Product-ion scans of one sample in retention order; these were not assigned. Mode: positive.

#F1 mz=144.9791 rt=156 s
144.9815|37
142.0149|6
131.9611|26
122.9696|6
122.0165|7
121.9646|100
120.9736|5

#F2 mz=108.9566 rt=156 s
106.0114|8
105.0139|16
99.0110|8
96.0069|33
95.0114|10
90.9494|10
90.9103|7
87.0042|100
86.0064|13
81.9978|12

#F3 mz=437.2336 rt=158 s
437.2375|100
435.7058|6
423.3418|12
418.7625|6
410.8670|10
387.8851|6
372.1896|6
316.9030|6
304.8249|6
302.7982|6
280.9642|6
242.1387|6
200.0683|8
182.9285|5
151.0379|8
149.9853|5
118.0703|7
114.9202|5

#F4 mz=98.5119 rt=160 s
96.0093|100
95.0119|9
90.9469|7
87.0046|54

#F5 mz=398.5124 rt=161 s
387.0099|17
378.0048|43
377.0004|78
373.9609|10
367.0003|100
356.9954|12
353.9503|9
335.9870|10
311.9468|14
287.9456|9
285.9503|10
245.9374|9
243.9454|8
166.9991|9
133.9722|33
131.9738|9
115.9598|55
74.9340|12

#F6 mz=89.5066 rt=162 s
88.0035|7
87.1236|3
87.0041|100
77.9967|5

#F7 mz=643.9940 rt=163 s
641.0006|100
629.8635|36
619.7725|29
617.9584|38
602.0197|29
593.7841|32
571.9901|45
555.7346|39
539.2268|46
515.7617|32
453.7862|32
440.8563|30
439.7822|31
427.7732|37
412.3184|30
229.0376|42
146.0015|29
136.9214|37

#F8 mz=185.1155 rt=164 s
185.1149|100
181.9509|17
179.9764|9
178.9899|11
163.9460|13
160.9681|40
149.0020|7
145.1046|9
143.9408|10
139.9866|7
128.9515|7
125.9849|7
119.9663|7
117.9785|37
114.9705|7
106.9455|8
98.9695|12
83.0495|8

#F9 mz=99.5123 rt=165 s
98.0068|13
97.0091|5
96.0089|100
95.0097|11
90.9482|9
89.9809|12
87.0044|25
76.9350|15

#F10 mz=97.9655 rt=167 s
96.0087|100
88.0074|8
87.0055|65
86.9904|9
80.9745|8

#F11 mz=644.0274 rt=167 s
638.0197|89
623.6091|75
619.6968|69
602.0280|92
572.9843|92
568.5010|100
559.7245|97
532.6650|94
525.7568|67
511.0032|69
495.2156|97
448.1058|75
418.1627|67
347.1413|64
327.9594|94
303.0059|86
198.1856|81
177.9763|69

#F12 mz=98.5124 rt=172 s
96.0094|100
90.9395|7
88.0040|6
87.0031|20
84.9473|4
78.0013|13

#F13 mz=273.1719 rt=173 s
273.1680|100
266.9111|5
251.0851|4
248.8975|4
245.0562|8
236.8889|4
228.9458|8
219.1318|6
217.9539|6
189.9600|8
180.0927|5
177.9408|7
171.1407|5
166.9823|4
152.9596|6
146.9856|9

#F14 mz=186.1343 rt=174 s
184.0080|34
181.9465|56
179.9590|30
177.9873|45
163.9878|32
163.9408|100
143.9610|52
140.9858|29
135.9093|32
128.9780|47
119.9751|28
118.9428|88
117.9790|86
99.0624|33
97.9696|34
93.9568|37
83.0839|30
77.0067|29

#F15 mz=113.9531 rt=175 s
108.9585|32
100.9414|24
99.9355|3
90.9827|4
90.9472|100

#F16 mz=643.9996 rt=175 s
641.4868|31
641.0121|100
618.3319|25
605.0571|26
603.2996|27
601.1915|38
582.5265|33
579.3195|31
537.6024|34
536.9206|26
521.9958|28
475.2615|36
342.8660|24
254.9486|24
229.0744|33
193.1007|29
143.0812|30
126.9403|29

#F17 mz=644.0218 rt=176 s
640.9659|82
621.5424|71
620.9706|76
594.3642|71
582.0151|97
577.3177|92
575.0135|87
574.9271|87
561.1400|63
482.0363|100
468.3067|66
429.8524|71
410.9178|66
380.8155|63
360.8398|76
310.9938|66
229.9274|71
227.1089|92

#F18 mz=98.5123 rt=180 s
97.0101|15
96.0450|4
96.0091|100
95.9811|4
95.0129|10
90.9475|3
87.0042|62

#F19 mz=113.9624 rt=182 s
113.9632|100
109.9615|2
108.9547|14
103.0138|4
101.9408|2
100.9431|33
92.9488|3
90.9470|67
88.9518|3
86.9731|3

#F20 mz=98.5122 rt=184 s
96.0092|100
90.9491|5
88.9475|7
88.0086|4
87.0288|8
87.0049|73
82.9966|7

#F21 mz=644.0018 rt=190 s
644.0092|100
620.3371|9
619.8384|9
617.8131|10
596.2688|16
581.8364|9
567.6588|9
555.0670|11
535.3997|8
530.7454|9
505.7869|11
493.0234|9
485.7652|9
435.7156|9
390.9785|9
377.8452|10
287.9476|8
154.9983|11

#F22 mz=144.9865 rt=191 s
144.9835|18
137.0125|2
133.9659|2
131.9611|14
123.9620|3
122.9688|4
122.0196|9
121.9654|100
104.0104|2

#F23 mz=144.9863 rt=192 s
144.9824|34
131.9606|11
123.9650|3
122.0186|4
121.9657|100
104.0049|2

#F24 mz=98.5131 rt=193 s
97.0068|9
96.0101|85
95.0094|9
90.9462|4
87.9994|5
87.0053|100
86.0137|6
82.9969|4
77.9996|9

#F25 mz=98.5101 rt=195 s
96.0096|72
95.0085|5
90.9478|5
89.9633|6
87.0053|100
86.0053|7

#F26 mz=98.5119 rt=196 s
97.0103|16
96.0092|77
88.0040|4
87.0896|5
87.0047|100
79.0187|4
74.9372|4

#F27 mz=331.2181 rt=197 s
311.0568|72
308.8996|75
303.0898|72
298.8811|81
290.9234|94
284.8959|63
283.8320|72
283.0841|72
278.9984|75
262.0996|100
251.9692|63
248.8751|72
237.9031|63
218.8830|84
218.8660|94
212.9990|100
210.9182|75
161.0779|91

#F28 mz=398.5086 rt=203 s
387.0084|12
377.9993|28
377.0204|24
376.9948|24
367.9917|29
367.0015|100
357.9933|25
357.0013|43
353.9097|13
348.9979|16
348.0062|12
346.9955|16
243.9381|13
151.9800|34
133.9687|71
131.9731|22
115.9606|41
113.9635|13

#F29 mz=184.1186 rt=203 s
177.9813|18
163.1138|7
161.9782|5
161.0982|7
160.9700|19
159.9696|100
152.9720|4
143.0873|5
142.9671|6
141.9585|29
132.9760|4
131.9732|25
117.9835|4
114.9631|4
113.9635|21
97.9680|41
90.9455|4
88.9323|5

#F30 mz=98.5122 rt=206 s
97.0085|3
96.0098|96
95.0134|3
92.8899|3
90.9475|12
88.0024|3
87.0044|100
86.0049|3
74.9532|3

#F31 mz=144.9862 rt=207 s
144.9823|35
131.9610|13
123.9640|3
122.0187|3
121.9654|100

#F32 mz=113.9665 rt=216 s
113.9641|100
108.9585|31
103.0108|2
100.9416|19
90.9996|2
90.9480|72

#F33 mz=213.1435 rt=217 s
213.1411|100
210.0158|7
209.0378|5
202.0181|5
197.1078|7
191.9467|5
188.9128|6
179.1045|5
172.9598|14
147.9463|6
145.0414|17
131.9303|11
131.0250|5
129.0457|10
121.0985|5
111.0358|16
84.9585|7

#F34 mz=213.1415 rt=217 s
213.1414|100
195.1291|7
189.1352|6
188.9596|6
179.1022|6
172.9496|20
170.9541|6
167.9579|7
166.0980|6
165.9532|7
150.9428|6
149.9406|14
145.0411|10
143.9969|8
139.1121|7
131.9285|12
113.0180|7
84.9590|6

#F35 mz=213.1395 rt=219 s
213.1410|100
206.9509|7
195.1281|20
189.9547|5
188.9657|4
182.0676|5
179.0955|5
167.9528|6
166.9566|7
149.9406|23
147.0299|7
145.0404|5
136.9028|4
131.9310|30
129.9355|9
129.0351|5
125.9809|6
84.9604|4

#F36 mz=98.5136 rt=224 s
96.0086|25
90.9447|4
90.0053|3
87.0041|100

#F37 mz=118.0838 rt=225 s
118.0865|100
113.9631|8
103.9214|5
91.0540|11
76.9334|4

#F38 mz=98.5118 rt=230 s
97.0056|4
96.0087|83
95.0122|4
90.9480|7
87.0041|100
86.0066|8

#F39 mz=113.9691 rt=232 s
108.9562|26
100.9430|29
99.9992|3
97.9229|4
91.0018|3
90.9472|100
90.9245|3
89.9992|2

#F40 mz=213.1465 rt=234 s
213.1463|100
203.9362|5
195.1416|5
194.1588|7
190.9672|7
188.9274|5
172.9541|27
168.9562|5
167.9585|9
151.9430|7
151.0982|5
149.9862|4
149.9416|23
145.0399|6
132.9573|7
131.9284|19
128.9892|7
81.0705|7

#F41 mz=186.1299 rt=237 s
186.1316|25
183.1283|10
181.1249|44
179.9782|21
163.9654|17
163.1139|100
161.9640|15
160.9622|10
145.1036|27
143.9582|26
136.0001|13
129.9716|9
129.9519|9
119.9517|10
117.9799|28
107.9515|11
93.0346|10
78.0275|8

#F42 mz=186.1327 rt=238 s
186.1339|45
182.1253|11
181.9523|10
181.1235|51
164.1120|7
163.1134|100
161.9673|17
145.1033|30
141.9609|11
139.9871|7
137.9651|6
127.0955|21
118.9671|6
116.9707|6
107.0493|6
93.0365|6
79.0207|10
75.0273|18

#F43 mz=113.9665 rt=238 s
113.9639|97
108.9572|19
108.0174|3
101.0037|3
100.9431|12
99.0064|2
91.9552|2
90.9994|6
90.9473|100
88.9522|2

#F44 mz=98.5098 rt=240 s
96.0098|88
95.9865|7
95.0122|8
90.9515|17
87.0041|100
79.0016|11

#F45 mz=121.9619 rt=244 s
117.9592|45
115.9445|33
113.9619|58
110.0155|53
108.9601|73
107.0729|24
106.9593|21
100.9441|22
99.9490|70
99.9325|15
90.9473|100
80.9332|19

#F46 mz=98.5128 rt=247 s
97.0097|13
96.0969|4
96.0093|68
95.0108|6
90.9458|7
87.0048|100
80.9728|6
78.0031|9

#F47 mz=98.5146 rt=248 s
96.9568|2
96.0089|100
94.9963|3
90.9433|3
89.9949|3
89.0073|3
87.0043|89
86.0053|6
78.0006|4

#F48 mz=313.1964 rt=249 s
313.1985|100
293.2080|6
288.8886|7
266.9158|12
251.1987|8
248.9005|9
233.0124|6
229.0112|8
214.0811|6
196.9148|11
192.9068|7
173.1185|9
169.1199|7
160.0746|10
149.0524|8
139.1112|7
105.0478|11
91.0596|9

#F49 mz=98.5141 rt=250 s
97.0104|3
96.0081|66
95.0138|6
90.9471|6
88.0028|5
87.0040|100
86.0076|12
82.9980|3
78.0003|8

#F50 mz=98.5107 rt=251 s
96.0094|100
95.0132|4
91.0083|2
87.0044|76
86.8636|3
79.0004|3
77.9984|3

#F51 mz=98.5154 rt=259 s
97.0101|16
96.0096|100
87.0041|78
86.0050|7

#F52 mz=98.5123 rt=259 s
97.0094|6
96.0094|100
95.0111|2
90.0097|4
88.0054|4
87.0045|69
86.0073|4
84.9342|4
77.9991|7

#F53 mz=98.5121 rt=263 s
97.0065|7
96.0087|100
87.0048|96
86.0564|8
78.9990|8
77.9973|10

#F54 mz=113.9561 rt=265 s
109.9585|3
108.9589|52
100.9441|16
99.0053|3
91.9963|4
91.9459|5
91.0514|3
91.0274|2
90.9476|100

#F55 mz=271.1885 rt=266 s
271.1878|100
264.9149|12
263.0359|7
253.8746|7
252.2307|8
248.8781|7
239.8769|12
236.9859|7
230.8782|8
227.9138|7
217.0815|10
193.1680|7
175.9802|8
168.9171|7
125.0950|7
113.9641|8
97.0998|8
85.0979|6

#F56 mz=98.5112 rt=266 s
97.0055|7
96.0366|8
96.0090|88
95.0131|6
93.0070|6
90.9498|20
87.0039|100
86.0061|9
81.9411|10
78.0610|11
78.0000|6

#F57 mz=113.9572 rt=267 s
108.9587|28
103.0114|3
100.9450|17
90.9478|100
82.9270|2

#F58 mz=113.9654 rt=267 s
113.9628|100
108.9573|28
108.0058|3
100.9427|12
91.0055|4
90.9479|88

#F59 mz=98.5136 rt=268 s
97.0126|24
96.0094|100
90.9469|6
88.0059|16
87.0057|68
86.0064|6
77.9930|8
74.9527|5

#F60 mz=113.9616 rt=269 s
113.9634|81
108.9590|21
100.9437|9
91.9993|2
90.9478|100
84.9468|2

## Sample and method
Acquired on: maXis
Study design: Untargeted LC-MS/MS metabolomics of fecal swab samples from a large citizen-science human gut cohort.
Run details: run type: blank
Dataset: AmericanGut3K dataset
